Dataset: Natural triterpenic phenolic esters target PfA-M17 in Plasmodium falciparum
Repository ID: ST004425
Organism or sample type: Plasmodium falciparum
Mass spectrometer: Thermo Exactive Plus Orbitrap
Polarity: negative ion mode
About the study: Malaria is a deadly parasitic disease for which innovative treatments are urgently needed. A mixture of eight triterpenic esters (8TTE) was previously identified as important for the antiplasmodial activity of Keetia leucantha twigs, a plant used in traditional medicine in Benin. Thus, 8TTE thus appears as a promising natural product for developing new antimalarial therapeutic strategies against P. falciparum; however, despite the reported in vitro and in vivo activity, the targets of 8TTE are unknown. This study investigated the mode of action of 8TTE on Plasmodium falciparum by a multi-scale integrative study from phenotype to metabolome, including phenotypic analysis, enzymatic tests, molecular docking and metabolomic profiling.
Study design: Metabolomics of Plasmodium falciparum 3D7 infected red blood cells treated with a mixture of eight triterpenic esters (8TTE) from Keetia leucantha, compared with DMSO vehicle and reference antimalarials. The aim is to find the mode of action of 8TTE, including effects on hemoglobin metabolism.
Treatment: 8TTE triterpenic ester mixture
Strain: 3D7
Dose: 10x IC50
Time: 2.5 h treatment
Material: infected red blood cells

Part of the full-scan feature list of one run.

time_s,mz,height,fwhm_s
1120,526.339,7.3e5,4
1120,439.354,6.9e5,7
1120,479.349,5.5e5,6
1120,587.464,5.4e5,6
1120,354.301,5.1e5,8
1120,290.178,4.8e5,5
1121,284.187,5.3e6,8
1121,354.265,1.4e6,5
1121,345.281,1.1e6,6
1121,422.291,1.0e6,4
1121,566.454,1.0e6,16
1121,280.156,9.1e5,6
1121,438.286,8.0e5,10
1121,497.396,6.5e5,10
1121,522.355,6.1e5,12
1121,328.286,5.1e6,4
1121,346.277,4.5e6,6
1121,294.207,2.2e6,4
1121,497.433,2.2e6,4
1121,267.160,2.0e6,6
1121,439.318,1.4e6,5
1121,264.161,8.5e5,5
1121,302.161,7.7e5,4
1121,309.182,7.1e5,4
1121,436.318,5.7e5,6
1122,456.297,2.8e6,4
1122,305.187,1.3e6,7
1122,350.234,1.1e6,4
1122,564.438,8.1e5,5
1122,314.161,6.4e5,4
1122,501.355,5.5e5,6
1122,292.192,5.5e5,6
1122,310.202,3.1e6,6
1122,388.271,1.8e6,6
1122,325.213,1.4e6,10
1122,292.156,9.6e5,5
1122,373.263,8.2e5,6
1122,531.402,7.9e5,5
1122,251.176,5.5e5,6
1122,589.480,5.3e5,3
1123,531.438,3.1e6,4
1123,282.148,2.8e6,5
1123,475.339,1.0e6,5
1123,474.355,7.3e5,4
1123,343.224,6.9e5,42
1123,268.228,6.4e5,6
1123,434.312,6.0e5,3
1123,374.255,5.5e5,7
1123,459.308,5.2e5,6
1123,547.433,4.9e5,4
1123,334.224,2.9e6,6
1123,253.145,1.9e6,4
1123,453.334,9.1e5,7
1123,279.160,6.2e5,7
1123,545.454,5.9e5,6
1124,523.375,2.4e6,5
1124,470.324,2.0e6,4
1124,515.370,7.2e5,5
1124,550.386,5.8e5,5
1124,535.376,5.4e5,5
1124,357.276,3.0e6,6
1124,469.328,2.7e6,6
1124,467.313,2.6e6,5
1124,580.470,2.5e6,5
1124,339.302,2.1e6,17
1124,304.176,1.8e6,6
1124,521.360,1.2e6,6
1124,578.454,1.2e6,4
1124,346.185,1.1e6,6
1124,541.386,1.1e6,9
1124,484.339,1.0e6,7
1124,269.195,7.9e5,8
1124,556.396,6.6e5,6
1124,303.192,6.6e5,11
1124,536.371,6.5e5,11
1124,322.163,5.6e5,4
1124,567.365,5.2e5,7
1124,553.350,4.9e5,9
1125,557.381,2.2e6,5
1125,464.313,9.8e5,3
1125,294.219,9.7e5,5
1125,551.370,9.2e5,9
1125,290.197,8.8e5,7
1125,296.195,6.5e5,4
1125,254.212,6.4e5,6
1125,345.188,6.1e5,5
1125,321.218,5.4e5,6
1126,346.223,4.8e6,6
1126,519.344,3.3e6,4
1126,498.355,1.4e6,4
1126,341.208,1.1e6,6
1126,599.392,5.5e5,15
1126,524.343,4.8e5,11
1127,257.187,3.1e6,6
1127,575.370,2.7e6,4
1127,330.229,2.5e6,7
1127,297.171,2.3e6,4
1127,252.160,1.9e6,26
1127,613.407,1.9e6,5
1127,358.204,1.7e6,10
1127,579.402,1.1e6,7
1127,636.496,9.0e5,6
1127,594.412,6.9e5,7
1127,592.396,6.1e5,5
1127,555.365,6.1e5,7
1127,609.412,5.6e5,6
1127,390.286,5.0e5,6
1127,258.171,3.6e6,11
1127,554.381,2.2e6,6
1127,402.211,1.8e6,6
1127,538.386,1.3e6,8
1127,505.329,1.1e6,6
1127,482.360,9.1e5,4
1127,401.215,8.4e5,6
1127,427.354,8.2e5,13
1127,610.406,8.0e5,7
1127,314.153,6.3e5,6
1127,293.164,5.1e5,5
1128,577.386,7.2e5,7
1128,299.150,6.1e5,6
1128,468.344,5.9e5,9
1128,301.213,4.5e6,6
1128,467.109,2.8e6,7
1128,935.225,2.0e6,7
1128,375.278,1.4e6,11
1128,596.428,1.3e6,6
1128,366.228,9.5e5,10
1128,607.397,6.1e5,7
1128,277.169,4.9e5,4
1129,271.203,1.1e6,17
1129,370.223,1.8e6,6
1129,629.270,1.6e6,6
1130,637.267,1.8e6,7
1130,342.192,9.0e5,18
1130,318.228,6.1e5,6
1130,373.140,5.7e5,4
1131,283.239,6.3e5,6
1131,484.376,5.2e5,7
1131,424.343,5.1e5,7
1132,383.292,1.1e6,6
1132,255.171,9.1e5,6
1132,319.216,8.8e5,6
1132,510.391,8.4e5,8
1132,471.380,5.6e5,8
1132,368.244,2.3e6,6
1132,329.208,2.1e6,6
1132,360.293,1.7e6,5
1132,420.276,9.4e5,6
1132,400.307,6.8e5,4
1132,452.302,6.3e5,5
1132,479.349,4.9e5,8
1133,481.401,4.1e6,5
1133,315.193,1.1e6,5
1133,438.286,1.1e6,5
1133,428.302,9.0e5,8
1133,471.308,8.8e5,5
1133,439.354,8.1e5,11
1133,382.260,5.5e5,6
1133,479.385,5.2e5,6
1133,444.297,4.8e5,8
1133,388.271,4.8e6,6
1133,298.166,4.6e6,19
1133,424.307,4.1e6,5
1133,354.265,2.6e6,6
1133,422.291,2.2e6,5
1133,305.173,2.0e6,4
1133,527.370,1.8e6,10
1133,426.323,1.5e6,6
1133,368.281,1.3e6,4
1133,281.187,1.2e6,7
1133,356.281,8.2e5,6
1133,398.291,7.7e5,6
1133,567.244,6.9e5,5
1133,396.275,5.9e5,7
1133,267.135,4.9e5,4
1134,439.318,3.3e6,5
1134,399.286,2.4e6,5
1134,408.276,2.3e6,4
1134,437.302,1.2e6,7
1134,394.296,1.0e6,6
1134,336.195,5.9e5,8
1134,427.318,5.2e5,8
1134,451.318,5.0e5,8
1135,599.428,1.2e6,4
1135,299.186,7.1e5,4
1135,411.323,6.3e5,12
1135,340.286,5.9e5,10
1135,583.433,5.3e5,7
1135,617.438,5.1e5,4
1135,455.349,5.1e5,7
1135,551.443,5.1e5,6
1135,538.423,4.8e5,6
1135,352.190,2.6e6,4
1135,409.307,2.5e6,4
1135,291.185,1.9e6,12
1135,613.407,1.7e6,5
1135,482.360,1.5e6,10
1135,254.213,1.0e6,5
1135,496.376,6.9e5,10
1135,601.480,6.8e5,4
